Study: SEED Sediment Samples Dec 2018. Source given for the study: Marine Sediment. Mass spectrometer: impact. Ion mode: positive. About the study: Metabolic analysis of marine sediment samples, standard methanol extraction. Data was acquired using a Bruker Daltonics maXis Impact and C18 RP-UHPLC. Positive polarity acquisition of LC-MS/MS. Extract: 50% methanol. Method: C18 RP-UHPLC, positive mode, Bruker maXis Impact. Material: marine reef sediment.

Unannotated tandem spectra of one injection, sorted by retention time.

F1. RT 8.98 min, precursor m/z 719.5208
MZ = 158.9613, int = 6
MZ = 174.9495, int = 7
MZ = 200.9504, int = 5
MZ = 226.9484, int = 10
MZ = 310.9267, int = 11
MZ = 686.4454, int = 6
MZ = 719.5208, int = 999

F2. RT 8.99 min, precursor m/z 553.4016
MZ = 90.9764, int = 78
MZ = 128.9510, int = 70
MZ = 158.9637, int = 147
MZ = 184.8855, int = 102
MZ = 216.9174, int = 120
MZ = 226.9478, int = 208
MZ = 550.6201, int = 803
MZ = 551.6324, int = 257
MZ = 553.3997, int = 999

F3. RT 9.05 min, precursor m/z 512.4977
MZ = 88.0752, int = 23
MZ = 102.0909, int = 48
MZ = 184.8869, int = 35
MZ = 228.2285, int = 23
MZ = 256.2609, int = 989
MZ = 257.2627, int = 199
MZ = 258.2663, int = 30
MZ = 274.2699, int = 80
MZ = 283.2588, int = 999
MZ = 284.2648, int = 195
MZ = 284.2977, int = 36
MZ = 285.2643, int = 25
MZ = 311.2925, int = 59
MZ = 510.3365, int = 119
MZ = 510.8393, int = 89
MZ = 512.4985, int = 963

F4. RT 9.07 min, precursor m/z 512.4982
MZ = 88.0744, int = 23
MZ = 184.8863, int = 45
MZ = 228.2294, int = 65
MZ = 256.2610, int = 999
MZ = 257.2646, int = 208
MZ = 258.2662, int = 22
MZ = 274.2717, int = 162
MZ = 275.2662, int = 27
MZ = 283.2607, int = 969
MZ = 284.2617, int = 264
MZ = 311.2899, int = 55
MZ = 312.2953, int = 22
MZ = 509.2418, int = 21
MZ = 510.3403, int = 42
MZ = 512.4973, int = 962

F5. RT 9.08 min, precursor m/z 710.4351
MZ = 158.9616, int = 54
MZ = 184.8845, int = 50
MZ = 200.9498, int = 176
MZ = 226.9485, int = 266
MZ = 242.9355, int = 46
MZ = 252.8732, int = 108
MZ = 310.8305, int = 65
MZ = 336.9281, int = 56
MZ = 378.9160, int = 69
MZ = 610.6897, int = 62
MZ = 611.0300, int = 58
MZ = 666.7524, int = 54
MZ = 707.4597, int = 187
MZ = 708.4625, int = 266
MZ = 710.4345, int = 999

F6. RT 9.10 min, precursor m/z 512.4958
MZ = 88.0751, int = 37
MZ = 128.9543, int = 22
MZ = 184.8845, int = 42
MZ = 226.9473, int = 31
MZ = 228.2297, int = 88
MZ = 242.8452, int = 28
MZ = 256.2607, int = 962
MZ = 257.2634, int = 267
MZ = 274.2707, int = 95
MZ = 275.2754, int = 23
MZ = 283.2594, int = 999
MZ = 284.2633, int = 185
MZ = 311.2907, int = 67
MZ = 312.2932, int = 23
MZ = 312.3167, int = 22
MZ = 512.4988, int = 821

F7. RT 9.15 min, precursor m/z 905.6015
MZ = 90.9763, int = 13
MZ = 158.9625, int = 26
MZ = 200.9467, int = 25
MZ = 216.9177, int = 9
MZ = 226.9484, int = 68
MZ = 294.9364, int = 17
MZ = 336.9168, int = 8
MZ = 362.9243, int = 24
MZ = 430.8397, int = 11
MZ = 430.9053, int = 16
MZ = 877.5519, int = 29
MZ = 878.0615, int = 10
MZ = 901.5665, int = 17
MZ = 902.5803, int = 8
MZ = 903.5554, int = 10
MZ = 905.6057, int = 999

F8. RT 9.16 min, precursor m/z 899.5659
MZ = 90.9748, int = 21
MZ = 158.9613, int = 34
MZ = 199.1651, int = 25
MZ = 200.9473, int = 36
MZ = 216.9210, int = 35
MZ = 226.9487, int = 77
MZ = 227.1975, int = 47
MZ = 307.2634, int = 56
MZ = 352.8991, int = 35
MZ = 420.8800, int = 45
MZ = 488.8760, int = 27
MZ = 556.8693, int = 46
MZ = 750.4510, int = 57
MZ = 750.9485, int = 51
MZ = 751.4454, int = 29
MZ = 833.5397, int = 22
MZ = 834.0450, int = 23
MZ = 899.5708, int = 999

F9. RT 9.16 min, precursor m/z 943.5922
MZ = 90.9754, int = 79
MZ = 158.9635, int = 99
MZ = 200.9502, int = 115
MZ = 226.9465, int = 332
MZ = 326.8916, int = 55
MZ = 328.8922, int = 50
MZ = 336.9262, int = 85
MZ = 404.9065, int = 99
MZ = 794.9725, int = 48
MZ = 840.5475, int = 48
MZ = 877.5558, int = 181
MZ = 878.0517, int = 87
MZ = 878.5524, int = 58
MZ = 879.0593, int = 54
MZ = 943.5908, int = 999

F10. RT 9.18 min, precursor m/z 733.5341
MZ = 158.9618, int = 38
MZ = 200.9485, int = 110
MZ = 226.9481, int = 139
MZ = 227.1959, int = 28
MZ = 258.9044, int = 25
MZ = 326.8941, int = 29
MZ = 730.4705, int = 141
MZ = 730.9799, int = 129
MZ = 731.4796, int = 71
MZ = 733.5328, int = 999

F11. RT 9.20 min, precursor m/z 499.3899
MZ = 90.9749, int = 95
MZ = 140.0638, int = 10
MZ = 158.9618, int = 160
MZ = 184.8853, int = 54
MZ = 185.8836, int = 13
MZ = 226.9470, int = 63
MZ = 252.8747, int = 16
MZ = 497.8200, int = 10
MZ = 499.3892, int = 999

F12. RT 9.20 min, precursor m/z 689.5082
MZ = 90.9757, int = 18
MZ = 158.9642, int = 44
MZ = 200.9471, int = 18
MZ = 216.9175, int = 57
MZ = 226.9482, int = 110
MZ = 352.8867, int = 18
MZ = 420.8859, int = 15
MZ = 686.4440, int = 142
MZ = 686.9515, int = 102
MZ = 687.4481, int = 57
MZ = 687.9559, int = 18
MZ = 689.5090, int = 999

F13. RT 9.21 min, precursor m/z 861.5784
MZ = 90.9759, int = 31
MZ = 158.9609, int = 49
MZ = 200.9483, int = 30
MZ = 216.9189, int = 22
MZ = 226.9469, int = 134
MZ = 252.8707, int = 34
MZ = 320.8594, int = 20
MZ = 394.8776, int = 19
MZ = 430.9040, int = 26
MZ = 456.8285, int = 43
MZ = 796.5048, int = 21
MZ = 833.5367, int = 23
MZ = 857.5701, int = 25
MZ = 861.5764, int = 999

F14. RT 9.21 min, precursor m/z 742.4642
MZ = 128.9477, int = 51
MZ = 158.9592, int = 118
MZ = 200.9494, int = 999
MZ = 226.9481, int = 262
MZ = 336.9215, int = 535
MZ = 404.9095, int = 124
MZ = 708.4650, int = 67
MZ = 709.9602, int = 61
MZ = 718.7836, int = 213
MZ = 719.1121, int = 208
MZ = 719.4432, int = 120
MZ = 719.7918, int = 56
MZ = 739.4711, int = 62
MZ = 742.4693, int = 425

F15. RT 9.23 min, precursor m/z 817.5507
MZ = 90.9750, int = 10
MZ = 158.9610, int = 15
MZ = 200.9485, int = 13
MZ = 216.9210, int = 13
MZ = 226.9477, int = 31
MZ = 352.7937, int = 8
MZ = 446.8905, int = 6
MZ = 817.5510, int = 999

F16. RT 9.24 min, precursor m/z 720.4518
MZ = 90.9745, int = 50
MZ = 158.9615, int = 73
MZ = 174.9503, int = 176
MZ = 184.8872, int = 66
MZ = 200.9503, int = 179
MZ = 216.9193, int = 80
MZ = 226.9483, int = 253
MZ = 242.9351, int = 53
MZ = 310.8322, int = 82
MZ = 310.9210, int = 292
MZ = 320.8589, int = 199
MZ = 336.9253, int = 59
MZ = 362.9257, int = 61
MZ = 378.9084, int = 292
MZ = 446.8944, int = 58
MZ = 718.7753, int = 206
MZ = 720.4512, int = 999

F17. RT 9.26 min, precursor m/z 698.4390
MZ = 90.9735, int = 30
MZ = 158.9610, int = 74
MZ = 200.9484, int = 40
MZ = 226.9471, int = 252
MZ = 227.1980, int = 31
MZ = 227.9533, int = 20
MZ = 294.8644, int = 16
MZ = 354.8895, int = 17
MZ = 362.8492, int = 17
MZ = 362.9208, int = 17
MZ = 664.4283, int = 39
MZ = 674.7501, int = 23
MZ = 675.0876, int = 21
MZ = 675.4141, int = 18
MZ = 698.4384, int = 999

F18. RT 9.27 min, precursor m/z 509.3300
MZ = 158.9614, int = 105
MZ = 184.8859, int = 225
MZ = 228.2309, int = 246
MZ = 256.2592, int = 999
MZ = 257.2640, int = 96
MZ = 283.2599, int = 791
MZ = 509.3240, int = 169

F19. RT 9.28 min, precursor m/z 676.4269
MZ = 64.9775, int = 17
MZ = 158.9625, int = 11
MZ = 200.9483, int = 240
MZ = 216.9184, int = 9
MZ = 226.9479, int = 33
MZ = 227.1956, int = 34
MZ = 336.9207, int = 76
MZ = 404.9082, int = 14
MZ = 639.8851, int = 8
MZ = 656.0720, int = 19
MZ = 674.7487, int = 64
MZ = 676.4264, int = 999

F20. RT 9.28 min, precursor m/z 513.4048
MZ = 128.9503, int = 19
MZ = 158.9644, int = 14
MZ = 184.8897, int = 29
MZ = 228.2277, int = 29
MZ = 242.8428, int = 19
MZ = 252.8713, int = 19
MZ = 255.2277, int = 12
MZ = 256.2595, int = 129
MZ = 257.2604, int = 22
MZ = 283.2582, int = 171
MZ = 284.2628, int = 46
MZ = 510.8421, int = 13
MZ = 513.4046, int = 999

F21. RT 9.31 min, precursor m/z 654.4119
MZ = 158.9595, int = 6
MZ = 174.9503, int = 10
MZ = 184.8840, int = 6
MZ = 200.9486, int = 14
MZ = 216.9167, int = 9
MZ = 226.9492, int = 12
MZ = 227.1969, int = 30
MZ = 228.2015, int = 7
MZ = 310.9207, int = 6
MZ = 654.4125, int = 999

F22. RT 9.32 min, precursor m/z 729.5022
MZ = 128.9518, int = 7
MZ = 158.9608, int = 25
MZ = 200.9494, int = 18
MZ = 226.9441, int = 19
MZ = 252.8698, int = 29
MZ = 320.8595, int = 14
MZ = 388.8430, int = 10
MZ = 456.8269, int = 9
MZ = 632.3946, int = 8
MZ = 685.4267, int = 12
MZ = 686.4318, int = 6
MZ = 689.7607, int = 6
MZ = 726.4437, int = 7
MZ = 727.4570, int = 12
MZ = 727.9602, int = 16
MZ = 729.5010, int = 999

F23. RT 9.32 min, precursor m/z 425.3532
MZ = 90.9736, int = 55
MZ = 184.8880, int = 157
MZ = 218.9169, int = 48
MZ = 242.8427, int = 41
MZ = 425.3523, int = 999

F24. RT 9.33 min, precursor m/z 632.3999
MZ = 158.9622, int = 10
MZ = 226.8732, int = 6
MZ = 226.9463, int = 22
MZ = 227.1960, int = 23
MZ = 228.1992, int = 5
MZ = 294.8617, int = 8
MZ = 612.3797, int = 6
MZ = 632.3998, int = 999

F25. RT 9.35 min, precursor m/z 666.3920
MZ = 90.9733, int = 47
MZ = 158.9613, int = 66
MZ = 190.9187, int = 27
MZ = 200.9483, int = 250
MZ = 216.9159, int = 36
MZ = 226.9459, int = 141
MZ = 311.2870, int = 74
MZ = 326.8988, int = 30
MZ = 336.9208, int = 33
MZ = 346.7806, int = 28
MZ = 551.3143, int = 27
MZ = 632.4006, int = 999
MZ = 632.9001, int = 612
MZ = 633.3998, int = 267
MZ = 633.9030, int = 85
MZ = 663.4196, int = 121
MZ = 663.9313, int = 29
MZ = 664.4260, int = 106

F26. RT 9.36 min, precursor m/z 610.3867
MZ = 200.9485, int = 57
MZ = 227.1948, int = 19
MZ = 336.9190, int = 5
MZ = 610.3864, int = 999

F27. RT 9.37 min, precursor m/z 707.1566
MZ = 158.9607, int = 16
MZ = 174.9489, int = 8
MZ = 200.9474, int = 53
MZ = 216.9201, int = 7
MZ = 226.9468, int = 43
MZ = 227.9482, int = 10
MZ = 283.0427, int = 6
MZ = 336.9232, int = 18
MZ = 368.8713, int = 7
MZ = 610.3837, int = 13
MZ = 676.4377, int = 9
MZ = 676.9199, int = 8
MZ = 677.4294, int = 7
MZ = 704.4655, int = 6
MZ = 707.1568, int = 999

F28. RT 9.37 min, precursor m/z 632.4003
MZ = 90.9750, int = 90
MZ = 158.9614, int = 420
MZ = 162.9951, int = 50
MZ = 184.8899, int = 80
MZ = 200.9480, int = 72
MZ = 226.8716, int = 88
MZ = 226.9482, int = 806
MZ = 294.8585, int = 175
MZ = 362.8421, int = 84
MZ = 362.9165, int = 50
MZ = 630.7150, int = 59
MZ = 632.3988, int = 999

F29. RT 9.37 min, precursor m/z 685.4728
MZ = 158.9625, int = 66
MZ = 200.9477, int = 42
MZ = 216.9189, int = 110
MZ = 218.9157, int = 40
MZ = 226.9462, int = 67
MZ = 274.8768, int = 24
MZ = 344.8580, int = 36
MZ = 352.8832, int = 21
MZ = 355.0617, int = 21
MZ = 685.4713, int = 999

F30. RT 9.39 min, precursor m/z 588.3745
MZ = 227.1958, int = 22
MZ = 588.3740, int = 999

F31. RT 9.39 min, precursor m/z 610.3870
MZ = 64.9766, int = 13
MZ = 158.9583, int = 15
MZ = 200.9484, int = 419
MZ = 201.9536, int = 11
MZ = 216.9160, int = 20
MZ = 226.9457, int = 24
MZ = 227.1963, int = 30
MZ = 228.1977, int = 11
MZ = 268.9371, int = 10
MZ = 283.2573, int = 11
MZ = 294.8638, int = 10
MZ = 336.9194, int = 44
MZ = 404.9048, int = 16
MZ = 610.3859, int = 999

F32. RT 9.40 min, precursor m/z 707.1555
MZ = 90.9767, int = 89
MZ = 158.9587, int = 64
MZ = 200.9478, int = 390
MZ = 226.9478, int = 180
MZ = 228.9484, int = 39
MZ = 242.9343, int = 57
MZ = 310.9199, int = 36
MZ = 504.8598, int = 37
MZ = 588.3726, int = 87
MZ = 588.8739, int = 54
MZ = 705.4691, int = 64
MZ = 707.1571, int = 999

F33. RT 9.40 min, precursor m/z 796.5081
MZ = 90.9746, int = 50
MZ = 158.9593, int = 175
MZ = 200.9491, int = 155
MZ = 216.9165, int = 66
MZ = 226.9454, int = 283
MZ = 252.8717, int = 36
MZ = 320.8575, int = 97
MZ = 326.8992, int = 34
MZ = 388.8427, int = 97
MZ = 394.8810, int = 42
MZ = 446.8912, int = 39
MZ = 456.8260, int = 45
MZ = 588.3657, int = 55
MZ = 588.8807, int = 32
MZ = 647.3894, int = 110
MZ = 647.8903, int = 68
MZ = 796.5089, int = 999

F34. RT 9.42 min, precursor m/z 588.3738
MZ = 200.9500, int = 13
MZ = 226.9461, int = 5
MZ = 227.1951, int = 21
MZ = 252.8730, int = 8
MZ = 588.3735, int = 999

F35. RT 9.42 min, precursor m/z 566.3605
MZ = 90.9752, int = 6
MZ = 158.9609, int = 12
MZ = 226.9478, int = 20
MZ = 227.1969, int = 13
MZ = 566.3604, int = 999

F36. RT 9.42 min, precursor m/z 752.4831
MZ = 90.9753, int = 17
MZ = 158.9625, int = 33
MZ = 174.9475, int = 13
MZ = 200.9489, int = 39
MZ = 206.8910, int = 15
MZ = 216.9153, int = 62
MZ = 218.9173, int = 24
MZ = 226.9480, int = 101
MZ = 307.2557, int = 13
MZ = 352.8928, int = 17
MZ = 410.8515, int = 16
MZ = 420.8717, int = 14
MZ = 603.3589, int = 178
MZ = 603.8661, int = 102
MZ = 604.3698, int = 57
MZ = 709.3563, int = 18
MZ = 749.4642, int = 14
MZ = 752.4821, int = 999

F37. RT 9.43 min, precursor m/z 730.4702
MZ = 90.9742, int = 7
MZ = 158.9614, int = 12
MZ = 200.9500, int = 32
MZ = 216.9212, int = 11
MZ = 226.9479, int = 49
MZ = 252.8708, int = 33
MZ = 307.2565, int = 10
MZ = 320.8588, int = 38
MZ = 321.2471, int = 6
MZ = 388.8441, int = 18
MZ = 456.8355, int = 15
MZ = 566.3637, int = 9
MZ = 566.8614, int = 9
MZ = 581.3466, int = 168
MZ = 581.8524, int = 135
MZ = 582.3506, int = 37
MZ = 582.8555, int = 14
MZ = 730.4701, int = 999

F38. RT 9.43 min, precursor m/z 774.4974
MZ = 90.9733, int = 27
MZ = 158.9615, int = 93
MZ = 200.9477, int = 163
MZ = 226.9471, int = 250
MZ = 232.9087, int = 30
MZ = 310.9203, int = 30
MZ = 336.9215, int = 80
MZ = 362.9165, int = 53
MZ = 368.8801, int = 45
MZ = 378.9044, int = 34
MZ = 453.3065, int = 27
MZ = 497.3366, int = 32
MZ = 566.8565, int = 32
MZ = 708.4617, int = 56
MZ = 708.9507, int = 28
MZ = 771.5031, int = 38
MZ = 772.0081, int = 35
MZ = 774.4970, int = 999

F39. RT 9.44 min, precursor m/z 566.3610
MZ = 158.9611, int = 19
MZ = 226.9470, int = 31
MZ = 227.1961, int = 13
MZ = 566.3604, int = 999

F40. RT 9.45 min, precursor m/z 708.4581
MZ = 133.0884, int = 8
MZ = 158.9612, int = 24
MZ = 174.9502, int = 17
MZ = 200.9483, int = 81
MZ = 216.9155, int = 9
MZ = 226.9466, int = 26
MZ = 232.9065, int = 13
MZ = 307.2559, int = 25
MZ = 336.9202, int = 16
MZ = 368.8772, int = 8
MZ = 446.8895, int = 9
MZ = 544.8541, int = 8
MZ = 559.3378, int = 183
MZ = 559.8370, int = 144
MZ = 560.3373, int = 63
MZ = 560.8344, int = 8
MZ = 705.4568, int = 14
MZ = 708.4582, int = 999

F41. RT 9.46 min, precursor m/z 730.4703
MZ = 200.9470, int = 47
MZ = 216.9180, int = 38
MZ = 226.9474, int = 135
MZ = 252.8728, int = 56
MZ = 320.8584, int = 84
MZ = 321.8633, int = 19
MZ = 362.9217, int = 20
MZ = 388.8431, int = 70
MZ = 456.8277, int = 25
MZ = 462.8618, int = 22
MZ = 497.3280, int = 22
MZ = 541.3624, int = 23
MZ = 581.3467, int = 92
MZ = 581.8493, int = 84
MZ = 582.3578, int = 22
MZ = 711.1139, int = 24
MZ = 728.4619, int = 21
MZ = 730.4701, int = 999

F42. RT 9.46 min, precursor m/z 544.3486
MZ = 227.1978, int = 7
MZ = 544.3478, int = 999

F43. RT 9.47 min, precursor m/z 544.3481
MZ = 200.9476, int = 7
MZ = 227.1956, int = 6
MZ = 252.8734, int = 6
MZ = 544.3472, int = 999

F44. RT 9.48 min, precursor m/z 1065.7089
MZ = 158.9599, int = 6
MZ = 200.9456, int = 5
MZ = 226.9471, int = 24
MZ = 227.1964, int = 10
MZ = 1065.7083, int = 999

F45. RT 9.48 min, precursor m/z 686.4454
MZ = 80.9460, int = 18
MZ = 135.1114, int = 21
MZ = 158.9613, int = 84
MZ = 200.9491, int = 28
MZ = 216.9176, int = 104
MZ = 218.9115, int = 25
MZ = 226.9495, int = 75
MZ = 280.8910, int = 19
MZ = 307.2654, int = 18
MZ = 321.2372, int = 22
MZ = 336.9222, int = 17
MZ = 537.3243, int = 168
MZ = 537.8287, int = 80
MZ = 684.9188, int = 20
MZ = 686.4446, int = 999

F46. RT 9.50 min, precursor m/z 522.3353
MZ = 158.9606, int = 8
MZ = 184.8872, int = 11
MZ = 216.9188, int = 5
MZ = 227.1972, int = 18
MZ = 252.8706, int = 12
MZ = 522.3351, int = 999

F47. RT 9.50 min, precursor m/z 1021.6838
MZ = 227.1969, int = 7
MZ = 1021.6829, int = 999

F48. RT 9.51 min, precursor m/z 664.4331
MZ = 90.9748, int = 36
MZ = 128.9528, int = 27
MZ = 158.9619, int = 90
MZ = 184.8843, int = 53
MZ = 200.9475, int = 227
MZ = 216.9215, int = 45
MZ = 226.9468, int = 138
MZ = 252.8695, int = 46
MZ = 258.9062, int = 32
MZ = 311.2885, int = 64
MZ = 312.2906, int = 28
MZ = 326.8946, int = 47
MZ = 346.7826, int = 27
MZ = 496.2562, int = 24
MZ = 515.3062, int = 41
MZ = 627.8859, int = 27
MZ = 661.4122, int = 24
MZ = 664.4313, int = 999

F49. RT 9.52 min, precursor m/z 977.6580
MZ = 227.1971, int = 6
MZ = 977.6582, int = 999

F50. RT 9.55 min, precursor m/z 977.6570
MZ = 226.9472, int = 9
MZ = 227.1970, int = 7
MZ = 977.6568, int = 999

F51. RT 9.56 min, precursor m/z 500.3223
MZ = 90.9750, int = 707
MZ = 158.9602, int = 999
MZ = 159.9668, int = 70
MZ = 184.8849, int = 368
MZ = 226.9474, int = 789
MZ = 227.9478, int = 56
MZ = 242.8398, int = 76
MZ = 252.8720, int = 321
MZ = 500.3199, int = 261

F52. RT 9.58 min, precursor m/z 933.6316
MZ = 227.1967, int = 6
MZ = 933.6316, int = 999

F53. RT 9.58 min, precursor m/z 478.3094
MZ = 80.9448, int = 421
MZ = 90.9734, int = 567
MZ = 148.9333, int = 410
MZ = 158.9604, int = 556
MZ = 184.8895, int = 410
MZ = 216.9178, int = 637
MZ = 226.9486, int = 486
MZ = 309.1088, int = 486
MZ = 476.4095, int = 416
MZ = 478.3124, int = 999

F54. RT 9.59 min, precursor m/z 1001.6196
MZ = 158.9607, int = 84
MZ = 200.9510, int = 47
MZ = 218.9171, int = 42
MZ = 226.9483, int = 234
MZ = 388.8445, int = 42
MZ = 430.9080, int = 28
MZ = 472.8909, int = 40
MZ = 524.8152, int = 52
MZ = 592.7948, int = 32
MZ = 598.8391, int = 27
MZ = 933.6307, int = 999
MZ = 934.6343, int = 533
MZ = 935.6354, int = 170
MZ = 936.6314, int = 45
MZ = 997.6940, int = 368
MZ = 998.7018, int = 480
MZ = 999.7026, int = 145
MZ = 1001.6259, int = 59

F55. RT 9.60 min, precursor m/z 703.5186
MZ = 90.9762, int = 81
MZ = 158.9603, int = 158
MZ = 200.9473, int = 142
MZ = 216.9181, int = 35
MZ = 226.8739, int = 43
MZ = 226.9470, int = 999
MZ = 227.9583, int = 47
MZ = 232.9055, int = 32
MZ = 294.8574, int = 38
MZ = 294.9371, int = 45
MZ = 362.9213, int = 154
MZ = 430.8310, int = 63
MZ = 430.8990, int = 62
MZ = 498.8226, int = 27
MZ = 700.4637, int = 32
MZ = 703.5202, int = 218

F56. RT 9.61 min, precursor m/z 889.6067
MZ = 889.6072, int = 999

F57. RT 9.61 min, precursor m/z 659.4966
MZ = 90.9746, int = 26
MZ = 184.8890, int = 24
MZ = 200.9486, int = 36
MZ = 216.9194, int = 53
MZ = 226.9458, int = 52
MZ = 252.8702, int = 34
MZ = 320.8568, int = 69
MZ = 495.2517, int = 18
MZ = 656.3977, int = 18
MZ = 656.4636, int = 41
MZ = 659.4955, int = 999

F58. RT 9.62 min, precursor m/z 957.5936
MZ = 226.9479, int = 71
MZ = 889.6067, int = 999
MZ = 890.6116, int = 515
MZ = 891.6129, int = 156
MZ = 892.6158, int = 38
MZ = 953.6706, int = 131
MZ = 954.6763, int = 153
MZ = 955.6821, int = 64
MZ = 957.6076, int = 24

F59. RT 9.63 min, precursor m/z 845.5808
MZ = 845.5815, int = 999

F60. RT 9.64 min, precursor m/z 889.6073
MZ = 226.9468, int = 16
MZ = 889.6071, int = 999
